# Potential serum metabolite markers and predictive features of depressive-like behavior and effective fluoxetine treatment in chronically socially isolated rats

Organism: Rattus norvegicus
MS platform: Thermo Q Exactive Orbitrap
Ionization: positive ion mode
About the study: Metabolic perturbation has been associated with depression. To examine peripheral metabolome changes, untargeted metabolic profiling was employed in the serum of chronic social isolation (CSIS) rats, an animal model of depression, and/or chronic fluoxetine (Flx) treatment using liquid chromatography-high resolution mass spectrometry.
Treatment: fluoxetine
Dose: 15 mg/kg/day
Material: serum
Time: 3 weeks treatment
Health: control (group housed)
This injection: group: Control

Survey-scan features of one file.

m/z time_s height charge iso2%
546.3515 731 7.6e4 - -
219.0970 731 7.3e4 - -
158.0809 731 6.1e4 - -
264.1071 731 4.4e4 - -
150.0758 734 1.3e6 - -
132.0765 734 1.2e6 - -
127.0863 734 8.9e5 - -
234.0819 734 3.7e5 - -
176.1026 734 2.5e5 - -
234.0967 734 2.0e5 - -
252.1072 734 1.4e5 - -
274.0891 734 1.3e5 - -
331.1103 734 1.2e5 - -
134.0809 734 6.7e4 - -
553.7776 734 6.1e4 - -
525.3723 734 4.8e4 - -
75.0552 734 4.5e4 - -
192.1016 734 2.7e4 - -
896.4835 738 7.3e5 2 -
249.1076 738 5.9e5 - -
124.0887 738 1.2e5 - -
139.0551 741 9.9e5 - -
178.0084 741 3.3e5 - -
199.9903 741 1.2e5 - -
81.0470 741 4.3e4 - -
254.0936 741 1.9e4 - -
263.1496 744 9.8e4 - -
267.9773 744 4.0e4 - -
91.0946 744 3.0e4 - -
174.1121 744 2.0e4 - -
83.0513 747 5.0e4 - -
83.0410 747 3.1e4 - -
107.9667 747 3.0e4 - -
104.1068 751 1.5e6 - -
164.0915 751 3.8e5 - -
148.0424 751 2.4e5 - -
135.0026 751 1.4e5 - -
310.1123 751 1.2e5 - -
270.9768 751 4.7e4 - -
273.0816 751 4.3e4 - -
145.0969 751 4.0e4 - -
353.0921 751 3.5e4 - -
226.1642 751 1.9e4 - -
309.1284 754 4.3e5 1 -
212.1000 754 1.7e5 - -
291.1179 754 4.4e4 - -
113.1071 757 6.4e5 1 -
860.4695 757 9.1e4 1 -
88.0755 761 7.5e5 - -
227.0632 761 6.1e5 - -
144.1017 761 6.0e5 - -
188.0549 761 5.9e5 - -
129.1020 761 5.7e5 1 -
402.1252 761 5.7e5 1 9
72.0807 761 5.1e5 - -
86.0962 761 5.1e5 - -
241.0991 761 5.0e5 - -
302.2065 761 1.8e5 1 -
424.1401 761 1.6e5 - -
177.0866 761 1.6e5 - -
406.1324 761 1.3e5 - -
83.0680 761 1.0e5 - -
126.0547 761 7.4e4 - -
83.0399 761 6.9e4 - -
156.0418 761 6.2e4 - -
810.5977 761 4.5e4 - -
77.0911 761 3.3e4 - -
230.2110 761 3.0e4 - -
232.1116 761 2.8e4 - -
113.0537 761 2.6e4 - -
122.0598 761 2.4e4 - -
152.1068 761 2.2e4 - -
370.3668 761 2.2e4 - -
214.0583 764 1.3e6 - -
177.1000 764 1.0e6 - -
220.0663 764 8.9e5 1 -
115.0864 764 8.8e5 - -
200.1025 764 8.2e5 - -
84.0573 764 7.3e5 - -
114.0547 764 7.0e5 - -
160.0733 764 4.5e5 - -
133.0968 764 4.2e5 - -
141.0655 764 4.2e5 - -
86.0598 764 2.8e5 - -
67.0417 764 2.6e5 - -
181.0582 764 2.4e5 - -
153.0630 764 1.8e5 - -
130.0972 764 1.6e5 - -
66.0339 764 1.4e5 - -
524.3701 764 1.3e5 - -
124.0886 764 1.2e5 - -
131.0812 764 7.8e4 - -
759.5707 764 7.1e4 - -
786.5983 764 6.6e4 - -
222.0854 764 6.3e4 - -
782.5667 764 6.3e4 1 -
522.3540 764 5.6e4 - -
380.2550 764 5.5e4 - -
143.0813 764 5.4e4 - -
288.1907 764 4.9e4 - -
542.3202 764 4.9e4 - -
158.1537 764 3.9e4 - -
103.0864 764 3.7e4 - -
188.0915 764 3.3e4 - -
68.0495 764 3.2e4 - -
85.0395 764 2.9e4 - -
342.3356 764 2.8e4 - -
165.0463 764 2.3e4 - -
122.0809 767 2.7e5 - -
417.1432 767 1.1e5 - -
60.0810 767 7.7e4 - -
274.0914 767 7.6e4 - -
137.0707 767 3.8e4 - -
118.1224 767 3.5e4 - -
261.1076 767 3.5e4 - -
116.0662 767 3.0e4 - -
86.0234 767 2.9e4 - -
140.0816 767 2.3e4 - -
197.0005 771 1.4e6 - -
154.9900 771 1.3e6 - -
138.9951 771 1.2e6 - -
224.0112 771 5.6e5 - -
139.9876 771 4.3e5 - -
180.0215 771 4.3e5 - -
196.0164 771 3.3e5 - -
181.0140 771 3.2e5 - -
110.0199 771 3.2e5 - -
286.1390 771 2.7e5 - -
288.0739 771 2.3e5 - -
180.9894 771 2.3e5 - -
191.0659 771 2.1e5 - -
270.0635 771 2.1e5 - -
223.9880 771 1.9e5 - -
141.9580 771 1.6e5 - -
169.9770 771 1.6e5 - -
141.9831 771 1.5e5 - -
181.9879 771 1.5e5 - -
157.0056 771 1.5e5 - -
153.0107 771 1.4e5 - -
199.0009 771 1.2e5 - -
137.9872 771 1.1e5 - -
226.0116 771 1.1e5 - -
209.9456 771 1.1e5 - -
128.9505 771 9.8e4 - -
186.9807 771 9.6e4 - -
155.9736 771 8.4e4 - -
230.1136 771 3.5e4 - -
256.1749 771 2.2e4 - -
344.2272 771 1.9e4 - -
401.1732 774 2.3e5 - -
310.0558 774 3.5e4 - -
295.1129 774 3.2e4 - -
74.0964 777 1.6e6 - -
314.1227 777 4.0e5 - -
834.8877 777 3.2e5 2 -
89.0686 777 2.0e5 - -
175.0712 777 1.3e5 - -
651.2441 777 1.1e5 - -
454.1545 777 7.4e4 - -
292.1017 777 6.5e4 - -
656.1991 777 5.8e4 - -
121.0647 777 4.3e4 - -
81.0471 777 4.2e4 - -
64.0159 781 1.5e6 - -
162.1122 781 1.1e6 - -
403.2291 781 1.0e6 1 -
270.1000 781 6.0e5 - -
238.0447 781 4.9e5 - -
146.0809 781 4.0e5 - -
266.1592 781 3.5e5 - -
260.0265 781 1.9e5 - -
180.0863 781 1.7e5 - -
198.0525 781 1.2e5 - -
381.1859 781 9.3e4 - -
259.0916 781 6.5e4 - -
88.0504 781 4.6e4 - -
140.0105 781 4.6e4 - -
425.2109 781 4.5e4 - -
320.1630 781 3.6e4 - -
760.5786 781 2.6e4 - -
294.2269 781 2.4e4 - -
106.0861 781 2.4e4 - -
80.0368 781 2.2e4 - -
101.0726 781 2.0e4 - -
154.0584 781 2.0e4 - -
226.1643 781 1.9e4 - -
235.0921 784 1.6e6 1 -
105.0423 784 1.3e6 - -
305.1449 784 1.1e6 1 -
298.1003 784 9.2e5 - -
320.0821 784 2.1e5 - -
522.2020 784 2.0e5 - -
240.1336 784 1.7e5 - -
327.1266 784 1.6e5 - -
138.1024 784 1.3e5 - -
259.1760 784 1.1e5 - -
342.0641 784 1.0e5 - -
268.1020 784 9.1e4 - -
250.0915 784 6.5e4 - -
168.0652 784 4.6e4 - -
